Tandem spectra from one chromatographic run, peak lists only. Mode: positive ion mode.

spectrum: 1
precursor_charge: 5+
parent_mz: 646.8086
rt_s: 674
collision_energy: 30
productMz: [221.6402,229.6519,243.1515,251.6644,265.1645,273.6780,283.1750,309.1909,317.7045,327.2023,353.2174,640.0015,640.1975,640.3986,640.5970,643.4060,643.6052,643.8047,644.0027,644.2049,749.2225,749.4684]
RelativeIntensity: [25,30,62,29,46,20,34,27,17,24,18,30,51,35,24,35,96,100,51,28,20,21]

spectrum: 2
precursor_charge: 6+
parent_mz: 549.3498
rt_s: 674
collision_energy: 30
productMz: [229.6520,237.0755,239.1490,243.1513,243.6535,251.6646,265.1648,270.8408,273.6783,283.1755,285.5152,295.6906,300.1919,309.1919,317.7046,327.2003,339.7177,353.2169,415.2542,503.3077,635.3899,652.4095]
RelativeIntensity: [69,34,27,100,30,55,69,33,35,49,34,34,30,38,25,33,27,34,27,26,25,28]

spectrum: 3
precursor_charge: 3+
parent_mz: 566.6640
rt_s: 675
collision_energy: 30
productMz: [117.0909,124.0807,131.0701,133.0858,146.0940,149.0234,155.0989,175.0963,177.1120,193.0495,194.0526,199.1252,221.1385,229.6522,237.0758,238.0791,243.1514,251.6643,281.1020,325.1284,723.4457,731.4594]
RelativeIntensity: [5,8,7,66,5,29,6,5,35,56,6,9,15,6,100,13,7,5,17,5,5,6]

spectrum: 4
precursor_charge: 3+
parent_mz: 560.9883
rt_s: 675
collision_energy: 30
productMz: [117.0909,124.0806,131.0702,133.0858,134.0892,146.0937,149.0234,155.0990,168.1070,175.0965,177.1121,193.0495,199.1253,221.1386,229.6519,237.0759,238.0792,243.1517,251.6647,265.1646,281.1021,283.1749]
RelativeIntensity: [8,15,7,100,6,9,25,11,7,6,56,44,17,32,7,84,10,12,6,9,16,6]

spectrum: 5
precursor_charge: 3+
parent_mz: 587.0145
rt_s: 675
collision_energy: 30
productMz: [124.0806,131.0702,133.0858,149.0234,155.0991,177.1121,193.0495,194.0530,199.1252,221.1385,229.6520,237.0758,238.0791,243.1515,251.6641,281.1023,325.1284,369.1544,581.3400,744.9588,753.4723,753.9735]
RelativeIntensity: [5,4,44,28,4,20,68,6,5,10,4,100,11,3,4,8,4,4,4,5,12,7]

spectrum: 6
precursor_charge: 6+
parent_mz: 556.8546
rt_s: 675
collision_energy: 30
productMz: [229.6518,237.0760,243.1517,251.6648,265.1649,270.8405,273.6776,281.1021,283.1757,285.5159,295.6917,309.1912,317.7043,327.2018,339.7164,353.2179,371.2281,516.6342,551.1799,551.3466,635.3878,709.4413]
RelativeIntensity: [42,100,59,34,43,18,23,25,24,16,18,24,16,18,15,19,16,18,23,16,16,15]

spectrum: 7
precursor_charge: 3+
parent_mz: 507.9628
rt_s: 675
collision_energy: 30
productMz: [110.0363,110.5379,117.0913,124.0808,131.0704,133.0859,146.0936,149.0235,175.0963,176.0751,177.1123,193.0495,199.1255,221.1384,237.0757,243.1517,281.1022,325.1287,355.2646,356.2673,357.2699,369.1555]
RelativeIntensity: [100,19,8,13,11,99,10,20,6,10,46,29,11,18,21,7,20,15,12,37,6,10]

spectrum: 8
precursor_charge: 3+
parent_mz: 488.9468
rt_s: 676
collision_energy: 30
productMz: [102.0676,103.0390,110.0363,110.5378,117.0911,124.0807,131.0704,133.0859,146.0938,149.0235,155.0990,176.0758,177.1123,193.0498,198.0888,199.1258,221.1385,237.0760,281.1019,325.1277,369.1551,405.7096]
RelativeIntensity: [17,20,100,11,5,8,5,62,12,13,6,10,25,26,5,8,13,16,17,12,9,14]

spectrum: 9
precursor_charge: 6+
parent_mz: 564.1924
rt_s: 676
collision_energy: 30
productMz: [237.0757,243.1518,243.6524,251.6647,265.1652,270.8408,273.6779,283.1753,285.5158,300.1913,309.1922,317.7043,327.2012,353.2177,371.2288,397.2444,415.2551,547.3344,558.5177,558.6870,558.8516,679.4152]
RelativeIntensity: [41,100,29,66,76,34,40,52,34,35,33,36,31,48,26,27,30,39,47,43,30,31]

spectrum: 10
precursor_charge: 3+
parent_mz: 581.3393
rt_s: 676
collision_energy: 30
productMz: [124.0806,131.0703,133.0859,146.0935,149.0234,155.0990,177.1121,193.0496,194.0528,199.1253,221.1384,229.6519,237.0759,238.0792,243.1517,251.6648,265.1654,281.1022,325.1280,369.1554,753.4723,753.9728]
RelativeIntensity: [7,5,58,4,23,5,28,54,5,7,16,5,100,11,7,6,4,14,5,4,6,4]

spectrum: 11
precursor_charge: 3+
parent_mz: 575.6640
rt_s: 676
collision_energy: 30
productMz: [124.0806,131.0702,133.0859,134.0894,146.0938,149.0234,155.0991,168.1067,175.0964,177.1121,193.0496,199.1253,221.1385,229.6520,237.0759,238.0793,243.1516,251.6647,265.1647,281.1021,283.1752,325.1287]
RelativeIntensity: [18,9,100,6,10,25,13,7,6,54,46,19,29,7,93,12,11,8,7,14,7,5]

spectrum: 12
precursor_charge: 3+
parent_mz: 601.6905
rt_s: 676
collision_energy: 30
productMz: [131.0701,133.0859,149.0234,177.1122,193.0495,194.0529,199.1252,221.1386,229.6520,237.0758,238.0792,251.6646,281.1021,325.1282,369.1549,596.0159,596.3507,766.9727,767.4726,775.4849,775.9861,776.4865]
RelativeIntensity: [3,39,24,19,59,7,6,10,5,100,14,5,9,5,4,4,6,4,5,11,11,4]

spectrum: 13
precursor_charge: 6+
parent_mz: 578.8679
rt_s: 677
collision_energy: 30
productMz: [243.1517,243.6531,251.6644,265.1650,270.8398,273.6779,283.1752,295.6917,309.1920,314.8674,317.7042,327.2021,339.7177,353.2169,371.2265,560.4072,573.1943,573.3614,576.0326,652.4125,679.4164,740.4615]
RelativeIntensity: [100,32,56,79,34,53,59,34,35,29,34,39,31,44,29,62,72,61,37,30,35,29]

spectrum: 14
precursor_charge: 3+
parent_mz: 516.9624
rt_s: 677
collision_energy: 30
productMz: [110.0362,110.5379,117.0545,117.0912,124.0806,131.0705,133.0859,146.0941,149.0233,155.0992,176.0754,177.1122,193.0496,198.0886,199.1255,221.1388,237.0758,243.1523,281.1021,325.1285,369.1553,413.1822]
RelativeIntensity: [100,13,5,7,8,6,71,6,17,6,10,32,24,7,9,13,18,6,20,13,7,5]

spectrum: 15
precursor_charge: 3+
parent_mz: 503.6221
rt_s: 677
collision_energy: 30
productMz: [110.0363,110.5381,117.0546,124.0809,131.0702,133.0860,134.0892,146.0939,149.0236,154.0625,155.0992,176.0756,177.1123,193.0498,198.0887,199.1253,221.1389,237.0760,281.1024,325.1289,369.1547,413.1798]
RelativeIntensity: [100,12,5,12,9,95,6,10,15,6,9,11,41,26,5,11,13,15,19,13,8,6]

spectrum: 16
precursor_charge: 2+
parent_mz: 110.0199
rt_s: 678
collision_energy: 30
productMz: [51.2707,52.3209,54.7814,60.9699,67.8328,76.9704,78.9941,80.1371,97.4216,97.4278,124.5888,164.2729]
RelativeIntensity: [10,11,9,9,100,10,9,10,19,19,9,10]

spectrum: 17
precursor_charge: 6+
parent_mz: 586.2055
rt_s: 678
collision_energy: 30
productMz: [243.1517,251.6650,265.1652,270.8402,273.6777,281.1026,283.1750,285.5171,300.1914,309.1909,325.1289,327.2008,353.2179,372.2365,462.2029,463.2110,531.3101,545.9871,580.5313,581.3392,583.3702,652.4136]
RelativeIntensity: [100,45,68,27,31,44,45,23,23,27,34,29,31,23,92,44,31,46,35,30,23,25]

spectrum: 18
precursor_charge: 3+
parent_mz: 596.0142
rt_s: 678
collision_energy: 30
productMz: [124.0808,131.0702,133.0860,146.0939,149.0235,155.0992,168.1069,175.0966,177.1123,193.0497,199.1254,221.1387,229.6523,237.0761,238.0799,243.1517,251.6650,265.1649,273.6779,281.1021,283.1749,325.1280]
RelativeIntensity: [15,9,100,12,23,10,6,8,56,44,16,32,9,73,8,14,8,9,6,17,7,8]

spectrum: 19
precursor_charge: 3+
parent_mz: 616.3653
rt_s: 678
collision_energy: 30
productMz: [131.0703,133.0860,149.0235,155.0992,177.1122,193.0497,194.0532,199.1252,221.1385,229.6520,237.0760,238.0794,251.6651,281.1023,325.1287,369.1548,610.6909,611.0256,616.3680,788.9868,797.4984,797.9995]
RelativeIntensity: [4,42,22,4,20,56,5,7,10,4,100,10,4,11,4,4,6,5,6,4,14,8]

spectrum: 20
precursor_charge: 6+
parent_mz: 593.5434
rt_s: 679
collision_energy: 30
productMz: [251.6647,265.1649,270.8402,273.6780,283.1747,285.5168,295.6920,300.1911,309.1913,327.2012,353.2178,371.2279,397.2437,415.2540,459.2822,503.3059,547.3339,587.7056,587.8719,588.0344,590.7086,590.8743]
RelativeIntensity: [61,100,37,56,63,39,40,34,57,45,44,39,31,39,36,29,30,37,52,48,35,39]

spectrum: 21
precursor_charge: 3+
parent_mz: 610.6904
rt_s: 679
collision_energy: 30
productMz: [131.0703,133.0860,146.0938,149.0235,155.0993,175.0965,177.1123,193.0497,199.1255,207.6386,221.1385,229.6521,237.0760,238.0794,243.1518,251.6649,265.1646,273.6783,281.1024,283.1751,325.1283,797.4980]
RelativeIntensity: [6,70,8,24,7,4,39,44,13,5,19,6,100,12,8,8,5,4,15,5,6,7]

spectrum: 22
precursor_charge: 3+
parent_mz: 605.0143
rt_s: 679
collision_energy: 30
productMz: [131.0704,133.0860,134.0893,146.0938,149.0236,155.0992,168.1069,175.0966,177.1123,193.0497,199.1254,221.1387,229.6521,237.0761,238.0794,243.1517,251.6650,265.1648,273.6778,281.1024,283.1751,480.2130]
RelativeIntensity: [9,100,6,12,20,13,7,7,55,37,22,32,9,82,7,14,7,11,5,14,7,5]

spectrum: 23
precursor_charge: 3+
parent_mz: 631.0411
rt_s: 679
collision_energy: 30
productMz: [133.0859,149.0235,155.0991,177.1123,193.0497,194.0530,199.1252,221.1387,229.6520,237.0760,238.0794,251.6651,281.1023,325.1288,369.1544,619.3636,625.3657,625.7004,631.0419,810.9971,819.5115,820.0129]
RelativeIntensity: [42,24,3,20,60,5,5,10,4,100,9,5,10,5,4,4,6,5,8,4,13,8]

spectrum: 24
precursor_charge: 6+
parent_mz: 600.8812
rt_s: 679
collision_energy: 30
productMz: [251.6651,265.1647,270.8398,273.6776,281.1023,283.1752,285.5157,295.6912,300.1916,309.1920,325.1291,327.2010,353.2173,371.2276,397.2426,415.2552,545.9866,560.6617,595.2081,595.3746,596.0164,775.4847]
RelativeIntensity: [92,100,36,63,94,70,53,41,39,59,70,43,44,44,37,41,58,45,52,60,77,49]

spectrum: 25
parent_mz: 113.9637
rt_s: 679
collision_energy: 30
productMz: [51.3414,52.4642,65.1210,66.0512,67.8089,67.8129,97.4247,109.1178]
RelativeIntensity: [12,11,13,13,22,100,71,13]

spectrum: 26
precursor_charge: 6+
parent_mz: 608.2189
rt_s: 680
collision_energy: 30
productMz: [251.6647,265.1648,273.6781,283.1755,285.5160,295.6916,309.1913,327.2010,353.2169,371.2273,415.2546,602.3823,602.5473,602.7133,602.8751,605.2209,605.3809,605.5489,605.7131,679.4117,696.4394,723.4448]
RelativeIntensity: [60,100,43,62,37,31,55,44,51,32,29,37,72,68,31,29,75,52,49,31,34,32]

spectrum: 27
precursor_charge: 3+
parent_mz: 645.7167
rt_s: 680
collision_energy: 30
productMz: [133.0859,149.0235,177.1122,193.0496,194.0530,199.1254,221.1387,229.6519,237.0760,238.0793,243.1518,251.6646,281.1022,325.1285,369.1549,640.0417,640.3765,645.7170,833.0101,841.5243,842.0258,842.5289]
RelativeIntensity: [47,20,26,51,5,8,14,6,100,11,4,6,12,6,5,8,7,11,4,12,10,4]

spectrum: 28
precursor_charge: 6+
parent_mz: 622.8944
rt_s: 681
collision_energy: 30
productMz: [265.1647,273.6779,283.1753,285.5151,300.1928,309.1910,327.2014,353.2187,371.2275,397.2419,415.2534,468.2137,617.0579,617.2208,617.3864,619.8916,620.0593,620.2231,620.3905,635.3895,696.4382,740.4634]
RelativeIntensity: [100,44,67,33,29,44,39,34,30,24,29,31,34,50,46,30,48,45,29,26,31,24]

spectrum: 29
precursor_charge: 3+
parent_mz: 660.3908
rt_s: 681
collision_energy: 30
productMz: [146.0937,149.0233,155.0991,177.1121,193.0495,194.0529,199.1253,221.1384,229.6516,237.0758,238.0792,243.1515,251.6648,273.6776,281.1020,325.1286,369.1547,654.7170,655.0514,660.3934,863.5370,864.0383]
RelativeIntensity: [4,20,5,24,54,5,6,12,5,100,10,5,5,4,12,6,5,8,6,13,12,8]

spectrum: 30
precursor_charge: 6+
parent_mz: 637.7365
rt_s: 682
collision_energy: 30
productMz: [265.1648,270.8400,273.6784,283.1749,285.5158,309.1903,327.2018,353.2173,371.2291,397.2415,415.2547,459.2833,631.9019,632.0652,632.2263,634.5709,634.7348,634.9001,635.0663,635.2346,635.3929,696.4363]
RelativeIntensity: [100,25,47,62,37,45,50,43,34,24,22,24,26,58,30,27,48,70,54,29,24,20]

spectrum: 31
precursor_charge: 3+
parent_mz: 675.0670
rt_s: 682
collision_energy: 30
productMz: [149.0234,177.1121,193.0495,194.0529,199.1250,221.1385,229.6519,237.0758,238.0791,243.1513,251.6648,281.1021,325.1284,369.1546,663.3879,669.3930,669.7261,670.0590,675.0678,885.5511,886.0521,886.5517]
RelativeIntensity: [21,24,57,5,7,13,5,100,10,5,5,11,7,5,5,9,8,5,20,13,8,4]

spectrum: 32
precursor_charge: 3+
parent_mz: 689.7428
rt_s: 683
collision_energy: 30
productMz: [149.0235,155.0990,177.1121,193.0495,194.0530,199.1251,221.1386,229.6519,237.0759,238.0793,243.1510,251.6646,281.1021,325.1283,369.1545,684.0688,684.4028,684.7354,689.7437,907.5629,908.0648,908.5658]
RelativeIntensity: [22,4,23,61,6,7,11,4,100,12,4,4,13,7,5,7,9,4,15,9,9,4]

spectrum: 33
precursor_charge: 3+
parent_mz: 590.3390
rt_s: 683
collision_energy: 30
productMz: [124.0806,131.0702,133.0859,146.0938,149.0235,155.0991,168.1067,175.0966,176.0755,177.1121,193.0495,198.0891,199.1253,221.1385,229.6519,237.0759,243.1516,265.1646,281.1021,283.1755,325.1281,369.1549]
RelativeIntensity: [19,10,100,12,18,11,7,6,7,55,21,6,17,27,7,20,10,7,18,6,11,8]

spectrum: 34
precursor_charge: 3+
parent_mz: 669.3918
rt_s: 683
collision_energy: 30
productMz: [146.0939,149.0235,155.0991,168.1069,175.0966,177.1122,193.0497,194.0534,199.1255,207.6388,221.1386,229.6523,237.0761,238.0793,243.1515,251.6646,265.1650,273.6778,281.1024,283.1749,325.1290,369.1544]
RelativeIntensity: [10,25,10,9,8,57,58,7,18,9,34,11,100,13,14,9,9,8,23,8,14,6]

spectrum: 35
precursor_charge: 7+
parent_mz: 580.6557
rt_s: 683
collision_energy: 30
productMz: [281.1023,283.1756,285.5163,287.1779,295.6917,300.1923,309.1909,325.1288,327.2014,339.7191,353.2183,369.1555,371.2285,397.2435,413.1819,415.2545,459.2838,503.3093,576.0778,591.3634,635.3885,679.4186]
RelativeIntensity: [100,57,24,19,18,21,39,75,37,17,38,45,22,27,25,25,17,17,18,20,20,21]

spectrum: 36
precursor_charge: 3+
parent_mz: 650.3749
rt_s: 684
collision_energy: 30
productMz: [146.0940,149.0236,155.0990,168.1072,175.0966,177.1123,193.0498,194.0532,199.1255,221.1390,237.0762,238.0792,243.1515,251.0553,281.1024,295.0815,325.1289,369.1556,638.6960,650.3790,848.5148,849.0137]
RelativeIntensity: [9,30,7,7,10,50,71,7,13,23,100,13,7,9,33,9,19,9,7,23,12,8]

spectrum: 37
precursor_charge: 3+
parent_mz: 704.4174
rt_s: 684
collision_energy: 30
productMz: [146.0937,149.0234,155.0991,177.1122,193.0495,194.0531,199.1252,221.1385,237.0759,238.0792,243.1518,251.6652,281.1022,325.1285,369.1545,698.7437,699.0770,699.4105,704.4197,929.5757,930.0778,930.5820]
RelativeIntensity: [4,21,5,25,50,5,7,14,100,10,5,4,19,11,5,11,8,5,29,11,8,4]

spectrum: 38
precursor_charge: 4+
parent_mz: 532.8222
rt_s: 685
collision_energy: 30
productMz: [149.0235,155.0991,176.0753,177.1121,193.0495,194.0530,199.1250,221.1386,229.6526,237.0759,238.0790,243.1518,265.1644,281.1020,283.1748,325.1282,369.1543,369.6987,413.1825,524.7767,704.4188,705.0898]
RelativeIntensity: [29,13,8,56,77,8,19,23,6,100,11,9,7,27,7,19,16,7,9,10,7,9]

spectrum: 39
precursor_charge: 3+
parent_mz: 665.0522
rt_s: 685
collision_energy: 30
productMz: [146.0941,149.0235,155.0991,175.0965,177.1121,193.0496,194.0533,199.1252,221.1386,237.0759,238.0792,243.1519,251.0554,281.1022,295.0815,325.1288,369.1547,653.7087,659.7090,665.0538,870.5299,871.0293]
RelativeIntensity: [5,29,6,5,32,70,7,7,15,100,12,5,7,25,6,14,8,5,5,16,8,9]

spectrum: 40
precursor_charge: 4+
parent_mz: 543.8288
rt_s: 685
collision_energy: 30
productMz: [155.0990,168.1069,175.0965,177.1121,193.0496,194.0530,199.1253,221.1387,229.6521,237.0759,238.0792,243.1513,251.6650,281.1022,283.1753,325.1288,369.1559,713.7546,719.0944,719.4288,719.7629,951.5903]
RelativeIntensity: [7,6,4,38,72,8,13,19,5,100,13,8,6,9,4,6,5,5,7,13,7,4]

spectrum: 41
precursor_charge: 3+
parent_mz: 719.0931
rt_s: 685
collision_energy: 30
productMz: [149.0234,155.0988,177.1121,193.0495,194.0533,199.1252,221.1385,229.6520,237.0758,238.0793,243.1516,251.6646,281.1019,325.1284,369.1543,707.4164,713.4181,713.7534,714.0873,719.0931,951.5893,952.0920]
RelativeIntensity: [21,4,26,53,5,6,13,5,100,10,4,5,22,11,6,5,12,10,8,35,12,9]

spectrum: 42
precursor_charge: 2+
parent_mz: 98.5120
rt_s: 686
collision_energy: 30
productMz: [55.0549,57.9354,67.8683,70.0657,71.0497,72.9376,79.0544,80.4149,81.0701,85.9816,87.0042,90.9477,97.0094,113.9637,131.9734,163.0121]
RelativeIntensity: [11,22,54,9,6,10,38,5,100,5,16,11,7,13,7,6]

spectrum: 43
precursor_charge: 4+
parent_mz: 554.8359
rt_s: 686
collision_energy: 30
productMz: [155.0989,175.0966,176.0754,177.1122,193.0496,194.0532,199.1254,221.1387,229.6521,237.0759,238.0792,243.1518,251.6652,265.1644,281.1023,325.1284,369.1542,413.1811,546.7934,733.7691,734.1035,734.4385]
RelativeIntensity: [8,5,6,39,74,8,13,20,6,100,14,6,6,6,18,13,8,5,5,7,12,9]

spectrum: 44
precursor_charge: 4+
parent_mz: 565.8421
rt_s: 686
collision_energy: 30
productMz: [168.1069,175.0965,177.1122,193.0496,194.0530,199.1253,207.6390,221.1386,229.6519,237.0760,238.0792,243.1519,251.6648,265.1642,281.1023,325.1288,369.1553,561.5837,561.8378,748.4424,748.7804,749.1146]
RelativeIntensity: [5,5,40,80,8,13,4,19,6,100,14,8,6,5,12,7,6,4,5,6,11,7]

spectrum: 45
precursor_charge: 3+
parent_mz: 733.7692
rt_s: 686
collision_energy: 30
productMz: [176.0756,177.1121,193.0495,194.0529,199.1254,221.1386,229.6516,237.0759,238.0793,243.1510,251.6650,273.6773,281.1021,325.1284,369.1548,728.0931,728.4283,728.7628,733.7693,973.6019,974.1028,974.6058]
RelativeIntensity: [4,23,54,6,7,14,6,100,12,4,5,4,27,13,7,9,14,8,33,9,12,4]

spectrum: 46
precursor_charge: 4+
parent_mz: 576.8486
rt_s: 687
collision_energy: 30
productMz: [168.1071,175.0969,176.0754,177.1123,193.0497,194.0531,199.1254,221.1388,229.6522,237.0761,238.0796,243.1517,251.6652,265.1648,281.1022,325.1291,369.1542,572.8432,573.0928,763.1226,763.4554,763.7865]
RelativeIntensity: [4,4,4,41,77,8,12,21,6,100,14,7,6,5,18,11,8,5,4,5,11,5]

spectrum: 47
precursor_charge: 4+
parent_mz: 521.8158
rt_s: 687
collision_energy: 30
productMz: [149.0234,155.0990,176.0755,177.1121,193.0495,198.0886,199.1252,220.1019,221.1385,237.0759,243.1516,281.1022,295.1465,317.1594,325.1286,361.1856,369.1547,413.1812,437.5811,486.3203,513.3018,513.5538]
RelativeIntensity: [32,15,36,100,68,28,19,14,46,45,15,80,14,14,54,14,40,18,13,17,19,15]

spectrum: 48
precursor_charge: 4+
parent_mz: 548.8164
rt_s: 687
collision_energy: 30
productMz: [155.0990,164.1045,168.1069,175.0967,176.0755,177.1120,178.1155,190.1201,193.0495,194.0527,198.0883,199.1252,221.1385,221.6404,237.0757,238.0795,243.1518,265.1651,281.1020,283.1750,325.1281,369.1549]
RelativeIntensity: [14,5,8,7,7,60,5,7,66,7,5,24,31,5,100,12,9,7,22,7,13,10]

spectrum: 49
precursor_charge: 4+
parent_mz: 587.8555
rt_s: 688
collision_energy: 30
productMz: [177.1120,193.0495,194.0529,199.1252,221.1386,229.6520,237.0758,238.0790,243.1514,251.6645,265.1644,281.1020,325.1288,369.1556,583.5983,583.8494,584.0999,693.7648,699.4399,777.7983,778.1280,778.4629]
RelativeIntensity: [34,67,7,14,20,6,100,15,6,7,4,15,6,5,6,10,7,4,4,6,7,6]

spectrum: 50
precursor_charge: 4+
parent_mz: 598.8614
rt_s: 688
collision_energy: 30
productMz: [176.0757,177.1121,193.0496,194.0529,199.1253,221.1385,229.6517,237.0758,238.0791,243.1518,251.6651,265.1651,273.6780,281.1021,283.1749,325.1287,369.1544,594.6054,594.8565,595.1071,792.4711,792.8028]
RelativeIntensity: [5,41,78,7,13,22,6,100,11,7,6,5,5,17,5,9,6,8,8,5,6,7]

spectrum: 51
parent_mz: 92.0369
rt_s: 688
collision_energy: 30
productMz: [52.0189,67.9218,67.9261,89.0022]
RelativeIntensity: [100,74,67,64]

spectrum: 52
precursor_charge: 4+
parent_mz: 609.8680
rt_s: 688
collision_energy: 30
productMz: [175.0964,177.1122,193.0496,194.0530,199.1252,221.1386,229.6517,237.0759,238.0793,243.1514,251.6646,265.1640,281.1022,325.1283,369.1553,605.6115,605.8628,606.1137,606.3616,728.7908,807.4807,807.8115]
RelativeIntensity: [4,41,76,7,11,20,6,100,12,8,6,5,17,9,7,9,17,9,5,5,7,4]

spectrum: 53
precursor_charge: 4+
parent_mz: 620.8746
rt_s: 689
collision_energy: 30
productMz: [177.1123,193.0497,194.0532,199.1254,221.1388,229.6521,237.0761,238.0794,243.1517,251.6649,281.1024,325.1285,369.1546,616.6185,616.8699,617.1202,617.3710,620.8748,743.1327,743.4680,763.4552,822.1578]
RelativeIntensity: [39,73,7,12,18,7,100,14,8,6,22,12,9,8,15,12,6,5,5,7,5,5]

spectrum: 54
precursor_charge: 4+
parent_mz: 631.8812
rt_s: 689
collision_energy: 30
productMz: [177.1122,193.0497,194.0530,199.1254,221.1387,229.6522,237.0761,238.0795,243.1517,251.6646,265.1648,273.6782,281.1024,325.1287,369.1552,627.6259,627.8766,628.1257,628.3773,631.8833,757.8073,758.1403]
RelativeIntensity: [41,80,8,13,20,6,100,12,6,5,5,5,16,8,6,11,15,9,6,6,5,5]

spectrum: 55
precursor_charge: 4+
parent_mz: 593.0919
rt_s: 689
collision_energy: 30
productMz: [164.1046,168.1071,175.0964,176.0757,177.1122,178.1158,190.1198,193.0497,194.0534,198.0886,199.1255,221.1388,221.6405,237.0760,238.0794,243.1519,265.1651,281.1024,283.1752,325.1288,327.2012,369.1548]
RelativeIntensity: [5,11,8,5,54,4,6,63,7,5,17,29,6,100,13,10,7,18,7,11,4,7]

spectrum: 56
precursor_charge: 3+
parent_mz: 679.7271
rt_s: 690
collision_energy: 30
productMz: [146.0937,149.0235,154.0627,155.0990,175.0968,176.0757,177.1122,193.0496,194.0532,198.0891,199.1252,221.1389,237.0759,243.1515,281.1025,283.1756,325.1288,369.1549,674.0538,674.3880,674.7219,679.7293]
RelativeIntensity: [13,48,12,15,13,24,86,100,13,12,22,41,79,13,79,13,47,24,18,20,11,37]

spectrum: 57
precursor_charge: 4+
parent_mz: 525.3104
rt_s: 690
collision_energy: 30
productMz: [146.0939,149.0236,154.0622,155.0996,175.0971,176.0757,177.1123,193.0498,194.0530,198.0890,199.1253,220.1022,221.1387,229.6521,237.0758,243.1518,281.1022,283.1744,309.0977,325.1285,369.1549,413.1801]
RelativeIntensity: [13,43,11,10,12,35,80,100,11,21,21,10,33,10,49,11,56,13,10,47,30,15]

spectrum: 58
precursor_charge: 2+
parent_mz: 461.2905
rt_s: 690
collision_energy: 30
productMz: [73.0289,80.0546,87.0441,88.0233,89.0598,93.0700,97.4254,102.0676,110.0363,121.0648,124.0810,130.0651,133.0859,149.0237,165.0913,177.1122,193.0497,209.1178,221.1387,333.1442,452.7771,453.2788]
RelativeIntensity: [22,15,28,14,100,15,11,8,45,66,10,31,61,7,26,23,13,8,13,17,16,10]

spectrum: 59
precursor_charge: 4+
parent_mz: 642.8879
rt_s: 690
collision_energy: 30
productMz: [177.1122,193.0496,194.0530,199.1254,221.1387,229.6522,237.0760,238.0794,243.1520,251.6649,265.1649,273.6780,281.1024,283.1752,325.1286,369.1551,638.6334,638.8835,639.1333,639.3835,642.8896,772.8173]
RelativeIntensity: [33,71,7,11,19,6,100,13,6,6,4,4,22,5,12,9,10,19,12,6,6,6]

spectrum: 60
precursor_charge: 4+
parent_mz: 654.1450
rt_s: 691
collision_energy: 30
productMz: [193.0497,194.0531,199.1255,221.1387,229.6519,237.0761,238.0796,243.1516,251.6645,265.1650,273.6778,281.1024,325.1288,369.1549,649.6396,649.8895,650.1395,650.3894,654.1465,787.1575,787.4935,807.4819]
RelativeIntensity: [67,7,9,19,6,100,13,6,5,5,4,19,12,8,11,22,11,8,17,5,7,4]

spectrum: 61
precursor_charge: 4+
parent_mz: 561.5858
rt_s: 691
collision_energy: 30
productMz: [154.0620,155.0993,168.1067,175.0966,176.0757,177.1122,193.0497,194.0529,198.0885,199.1254,221.1387,229.6514,237.0760,238.0790,243.1507,251.6653,265.1646,281.1023,283.1753,325.1286,369.1552,413.1807]
RelativeIntensity: [7,11,6,9,19,62,100,10,11,19,33,9,65,8,10,8,7,40,9,30,17,9]

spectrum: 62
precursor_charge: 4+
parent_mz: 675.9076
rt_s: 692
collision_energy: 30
productMz: [193.0496,194.0530,199.1253,221.1388,229.6520,237.0761,238.0794,243.1515,251.6647,281.1022,283.1754,325.1286,369.1553,671.6535,671.9029,672.1518,672.4034,675.9102,816.5070,816.8444,822.1581,836.8317]
RelativeIntensity: [60,7,10,19,5,100,12,6,6,20,5,12,7,9,23,14,7,12,6,7,5,4]

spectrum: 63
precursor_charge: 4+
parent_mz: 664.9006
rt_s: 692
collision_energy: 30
productMz: [193.0497,194.0532,198.0893,199.1255,221.1389,229.6522,237.0761,238.0793,243.1515,251.6650,265.1645,281.1025,282.1065,325.1287,369.1552,413.1805,656.8679,660.6456,660.8970,661.1455,661.3972,664.9019]
RelativeIntensity: [75,8,7,16,26,8,100,12,8,7,7,42,6,29,18,8,7,15,18,12,9,14]

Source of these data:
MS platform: Thermo Scientific Q Exactive Plus
